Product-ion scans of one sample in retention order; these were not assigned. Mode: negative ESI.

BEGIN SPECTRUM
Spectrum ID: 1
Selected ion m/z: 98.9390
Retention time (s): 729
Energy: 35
#m/z	rel. int.
50.448	55.92
51.792	49.13
57.735	57.39
79.695	57.08
81.953	100.00
92.582	57.94
98.939	69.27
END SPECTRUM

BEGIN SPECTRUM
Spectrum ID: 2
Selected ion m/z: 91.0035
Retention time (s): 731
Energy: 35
#m/z	rel. int.
53.373	85.84
56.036	81.35
58.476	79.25
61.024	78.71
64.434	100.00
74.463	81.88
79.263	84.38
84.408	87.06
84.973	84.42
89.302	73.34
END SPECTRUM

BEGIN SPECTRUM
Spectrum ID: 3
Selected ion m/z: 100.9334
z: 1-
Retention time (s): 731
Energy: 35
#m/z	rel. int.
56.000	8.67
68.022	9.49
83.931	50.88
100.933	100.00
END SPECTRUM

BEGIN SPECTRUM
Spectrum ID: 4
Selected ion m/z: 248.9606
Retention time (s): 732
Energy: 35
#m/z	rel. int.
75.090	4.02
76.021	3.67
79.957	9.53
92.920	6.85
96.960	7.88
102.895	3.87
112.985	100.00
120.122	4.31
152.917	5.09
180.913	11.54
END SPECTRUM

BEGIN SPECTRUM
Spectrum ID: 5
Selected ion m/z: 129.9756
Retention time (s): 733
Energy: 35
#m/z	rel. int.
61.988	100.00
88.040	4.14
98.939	3.11
100.933	12.40
END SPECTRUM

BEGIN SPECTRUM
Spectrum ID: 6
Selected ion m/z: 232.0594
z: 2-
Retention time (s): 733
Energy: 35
#m/z	rel. int.
79.957	25.22
80.965	4.56
96.960	100.00
129.936	3.20
136.932	8.43
164.927	8.39
173.539	16.27
232.059	3.07
367.158	12.78
END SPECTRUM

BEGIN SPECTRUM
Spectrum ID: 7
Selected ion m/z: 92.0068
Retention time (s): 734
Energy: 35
#m/z	rel. int.
52.933	88.43
54.929	89.21
60.067	81.01
77.072	100.00
79.963	84.91
END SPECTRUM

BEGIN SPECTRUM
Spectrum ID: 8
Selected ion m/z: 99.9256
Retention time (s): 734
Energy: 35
#m/z	rel. int.
51.566	32.32
52.817	28.37
54.220	29.30
62.566	33.47
63.218	33.89
66.377	35.11
68.099	37.43
70.546	33.30
72.479	30.03
92.680	32.20
99.926	100.00
END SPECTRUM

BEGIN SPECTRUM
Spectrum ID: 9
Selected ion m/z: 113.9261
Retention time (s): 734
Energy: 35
#m/z	rel. int.
52.958	5.09
68.995	100.00
84.957	4.39
97.931	20.86
100.024	4.71
112.052	4.47
113.926	20.37
END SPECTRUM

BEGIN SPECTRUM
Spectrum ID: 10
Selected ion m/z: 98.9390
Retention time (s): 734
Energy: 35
#m/z	rel. int.
61.895	40.41
81.953	100.00
89.952	37.94
END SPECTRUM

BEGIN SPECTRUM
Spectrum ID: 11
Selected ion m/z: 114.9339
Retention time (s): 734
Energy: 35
#m/z	rel. int.
59.014	9.05
69.031	8.18
97.931	100.00
114.934	73.49
END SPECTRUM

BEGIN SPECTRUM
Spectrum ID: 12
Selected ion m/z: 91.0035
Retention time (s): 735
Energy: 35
#m/z	rel. int.
54.521	100.00
73.058	88.96
77.664	80.81
END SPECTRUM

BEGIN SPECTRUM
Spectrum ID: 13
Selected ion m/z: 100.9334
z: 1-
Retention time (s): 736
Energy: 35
#m/z	rel. int.
50.924	9.39
83.931	40.77
100.933	100.00
END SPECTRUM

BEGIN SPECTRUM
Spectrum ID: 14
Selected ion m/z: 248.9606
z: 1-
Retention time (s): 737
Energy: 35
#m/z	rel. int.
79.957	5.27
96.960	5.33
112.985	100.00
152.917	5.17
180.912	10.97
181.961	4.01
END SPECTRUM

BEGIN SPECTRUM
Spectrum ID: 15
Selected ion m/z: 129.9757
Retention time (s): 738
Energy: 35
#m/z	rel. int.
61.988	100.00
88.040	3.56
98.939	3.88
100.933	8.25
END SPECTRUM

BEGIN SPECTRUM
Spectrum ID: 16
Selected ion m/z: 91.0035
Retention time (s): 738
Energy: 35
#m/z	rel. int.
50.017	82.32
59.048	85.89
68.950	100.00
74.044	87.45
END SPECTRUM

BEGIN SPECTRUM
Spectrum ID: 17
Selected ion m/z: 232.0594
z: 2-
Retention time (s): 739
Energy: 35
#m/z	rel. int.
79.957	33.91
80.965	5.59
96.960	100.00
97.946	3.70
129.936	4.71
136.932	11.48
164.927	12.63
173.539	7.87
259.100	3.46
367.159	12.62
END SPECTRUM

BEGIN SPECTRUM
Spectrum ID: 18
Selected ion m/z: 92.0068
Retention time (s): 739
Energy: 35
#m/z	rel. int.
57.248	89.31
78.792	92.58
79.625	100.00
END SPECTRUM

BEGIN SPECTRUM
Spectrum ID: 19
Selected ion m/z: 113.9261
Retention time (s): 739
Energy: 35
#m/z	rel. int.
51.003	4.93
68.995	100.00
69.999	8.01
72.104	6.07
84.990	6.66
97.931	21.34
113.926	15.25
END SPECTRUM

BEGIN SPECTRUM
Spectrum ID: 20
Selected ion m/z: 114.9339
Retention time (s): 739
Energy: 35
#m/z	rel. int.
51.465	7.89
55.678	8.17
65.842	9.41
68.167	7.52
71.774	8.85
72.257	8.59
78.843	8.91
91.487	9.34
97.931	100.00
114.934	82.81
END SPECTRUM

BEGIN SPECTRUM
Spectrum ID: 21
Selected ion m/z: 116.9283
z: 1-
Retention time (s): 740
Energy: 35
#m/z	rel. int.
99.925	100.00
100.926	3.41
116.928	86.57
END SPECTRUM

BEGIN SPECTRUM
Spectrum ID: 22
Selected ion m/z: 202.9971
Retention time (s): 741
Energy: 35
#m/z	rel. int.
79.957	42.36
85.033	14.81
107.037	26.66
156.955	24.02
170.999	100.00
172.003	18.07
END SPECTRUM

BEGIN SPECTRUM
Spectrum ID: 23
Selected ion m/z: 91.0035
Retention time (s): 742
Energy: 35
#m/z	rel. int.
71.318	100.00
76.630	97.17
80.770	89.70
END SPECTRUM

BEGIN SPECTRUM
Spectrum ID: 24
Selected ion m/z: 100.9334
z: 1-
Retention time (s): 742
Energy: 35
#m/z	rel. int.
72.949	12.12
83.931	53.71
90.877	13.13
100.933	100.00
END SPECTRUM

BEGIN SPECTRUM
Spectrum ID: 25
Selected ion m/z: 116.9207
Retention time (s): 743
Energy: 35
#m/z	rel. int.
99.925	100.00
END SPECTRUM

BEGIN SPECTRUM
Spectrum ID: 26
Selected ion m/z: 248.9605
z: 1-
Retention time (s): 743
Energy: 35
#m/z	rel. int.
71.017	5.06
90.882	4.57
92.920	11.63
96.960	6.31
112.985	100.00
136.909	7.14
152.867	4.63
152.917	9.90
180.912	19.46
END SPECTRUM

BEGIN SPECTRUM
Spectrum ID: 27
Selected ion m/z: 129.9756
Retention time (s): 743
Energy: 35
#m/z	rel. int.
61.988	100.00
88.040	6.45
100.933	9.08
END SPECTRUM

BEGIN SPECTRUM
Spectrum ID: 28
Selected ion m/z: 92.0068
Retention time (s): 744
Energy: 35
#m/z	rel. int.
55.648	94.09
57.685	100.00
65.006	94.29
68.457	94.82
74.674	88.43
80.482	98.24
87.969	94.97
END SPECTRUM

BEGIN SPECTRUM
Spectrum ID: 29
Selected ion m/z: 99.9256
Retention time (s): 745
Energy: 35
#m/z	rel. int.
64.589	31.93
74.463	30.88
80.807	31.32
87.041	40.77
92.277	33.54
99.925	100.00
END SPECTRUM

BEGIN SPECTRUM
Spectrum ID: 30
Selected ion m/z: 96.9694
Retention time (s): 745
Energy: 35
#m/z	rel. int.
78.959	43.83
79.957	100.00
END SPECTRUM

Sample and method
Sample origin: Homo sapiens
MS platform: Thermo Fusion Tribrid Orbitrap
Study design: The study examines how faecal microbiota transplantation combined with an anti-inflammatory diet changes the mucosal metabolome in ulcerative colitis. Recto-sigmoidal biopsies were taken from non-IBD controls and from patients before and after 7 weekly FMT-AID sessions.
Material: colon biopsy
Clinical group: non-IBD control
Treatment: none (non-IBD control)
This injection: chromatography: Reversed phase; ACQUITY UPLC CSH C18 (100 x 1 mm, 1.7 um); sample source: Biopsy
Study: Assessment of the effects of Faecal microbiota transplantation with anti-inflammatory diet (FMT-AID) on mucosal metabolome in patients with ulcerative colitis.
